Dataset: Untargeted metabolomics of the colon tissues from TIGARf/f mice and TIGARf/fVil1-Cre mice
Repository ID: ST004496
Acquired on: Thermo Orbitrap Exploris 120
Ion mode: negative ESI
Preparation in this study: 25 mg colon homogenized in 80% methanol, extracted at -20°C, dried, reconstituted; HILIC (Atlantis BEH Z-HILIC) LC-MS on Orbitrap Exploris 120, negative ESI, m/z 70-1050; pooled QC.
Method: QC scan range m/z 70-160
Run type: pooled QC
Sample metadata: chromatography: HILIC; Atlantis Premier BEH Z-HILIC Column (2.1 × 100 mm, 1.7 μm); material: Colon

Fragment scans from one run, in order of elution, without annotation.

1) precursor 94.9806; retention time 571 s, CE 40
55.8974 77
66.9846 100
68.0866 84

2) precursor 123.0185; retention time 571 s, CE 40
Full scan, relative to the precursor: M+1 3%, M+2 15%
52.8256 17
77.6489 18
123.0193 100

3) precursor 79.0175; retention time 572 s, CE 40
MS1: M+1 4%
73.3947 7
79.0177 100

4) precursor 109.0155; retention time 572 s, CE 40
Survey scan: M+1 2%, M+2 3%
50.3705 29
54.1854 27
59.7641 25
68.7428 24
106.0419 25
109.0160 100

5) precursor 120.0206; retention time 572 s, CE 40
66.0100 15
93.0209 100

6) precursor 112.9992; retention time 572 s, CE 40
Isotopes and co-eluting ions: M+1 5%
50.3608 23
54.2167 25
58.6093 26
91.8344 26
112.9996 100

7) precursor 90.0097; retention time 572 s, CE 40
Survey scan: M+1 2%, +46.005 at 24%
55.9488 75
56.9141 73
57.0444 100
57.0488 77
57.9805 92
61.0212 83
69.0240 80
69.9699 78
74.0270 75
90.0098 94

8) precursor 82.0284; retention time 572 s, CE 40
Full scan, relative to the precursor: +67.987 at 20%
53.3633 11
82.0287 100

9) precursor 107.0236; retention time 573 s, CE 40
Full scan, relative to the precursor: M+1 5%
56.0087 49
66.0101 48
78.9687 43
107.0239 100

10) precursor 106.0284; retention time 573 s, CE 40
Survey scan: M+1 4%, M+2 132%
72.9200 20
79.0177 33
86.0205 23
106.0288 100

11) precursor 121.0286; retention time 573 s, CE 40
66.0102 49
93.0209 95
94.0178 66
94.0247 100

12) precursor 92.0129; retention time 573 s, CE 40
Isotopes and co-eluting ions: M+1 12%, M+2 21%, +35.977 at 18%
54.2452 83
62.8779 91
63.8744 100
63.8828 91

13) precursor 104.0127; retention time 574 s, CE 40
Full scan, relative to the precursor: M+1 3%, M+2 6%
50.0377 35
50.9052 42
52.0449 35
65.0780 32
77.0964 39
92.9693 36
104.0125 100

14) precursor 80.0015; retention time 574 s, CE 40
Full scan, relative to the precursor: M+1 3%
59.6892 18
80.0018 100

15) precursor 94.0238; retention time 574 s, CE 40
51.9544 17
66.0101 45
94.0245 100

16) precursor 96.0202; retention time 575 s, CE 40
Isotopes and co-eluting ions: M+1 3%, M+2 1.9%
61.1855 8
96.0209 100

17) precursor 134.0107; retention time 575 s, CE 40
66.0100 74
93.0210 12
106.0295 9
107.0241 43
134.0117 100

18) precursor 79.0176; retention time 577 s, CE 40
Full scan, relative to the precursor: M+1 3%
54.7871 100

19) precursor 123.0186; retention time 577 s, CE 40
51.8243 16
78.7674 17
123.0195 100

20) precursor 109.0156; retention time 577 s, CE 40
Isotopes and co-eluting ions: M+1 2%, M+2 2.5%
66.0102 11
85.0485 5
109.0162 100

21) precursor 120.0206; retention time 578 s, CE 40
66.0101 14
93.0211 100
98.9671 3
105.0783 3

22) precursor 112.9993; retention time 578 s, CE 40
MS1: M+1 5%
53.2448 22
55.2590 24
64.3080 24
112.9999 100

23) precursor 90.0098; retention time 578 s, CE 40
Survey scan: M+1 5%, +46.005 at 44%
90.0101 100

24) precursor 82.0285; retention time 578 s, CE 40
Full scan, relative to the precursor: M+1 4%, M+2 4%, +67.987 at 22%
50.7429 10
56.7018 10
69.2796 9
82.0288 100

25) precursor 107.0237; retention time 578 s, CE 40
66.0101 63
107.0242 100

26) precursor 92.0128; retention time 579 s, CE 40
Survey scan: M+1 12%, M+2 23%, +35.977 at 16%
55.4964 71
66.0103 100

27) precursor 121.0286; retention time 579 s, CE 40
65.0148 31
66.0101 42
93.0210 43
94.0181 49
94.0247 100

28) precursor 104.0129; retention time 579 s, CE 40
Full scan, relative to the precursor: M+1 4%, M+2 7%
81.7740 40
104.0134 100

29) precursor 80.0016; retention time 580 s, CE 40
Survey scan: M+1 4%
62.5328 19
66.5448 18
80.0018 100

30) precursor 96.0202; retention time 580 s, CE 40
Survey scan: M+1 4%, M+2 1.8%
51.9527 7
53.0135 8
54.9804 7
56.9306 7
57.0117 7
62.9565 6
64.0321 6
72.0859 8
91.9161 7
96.0207 100
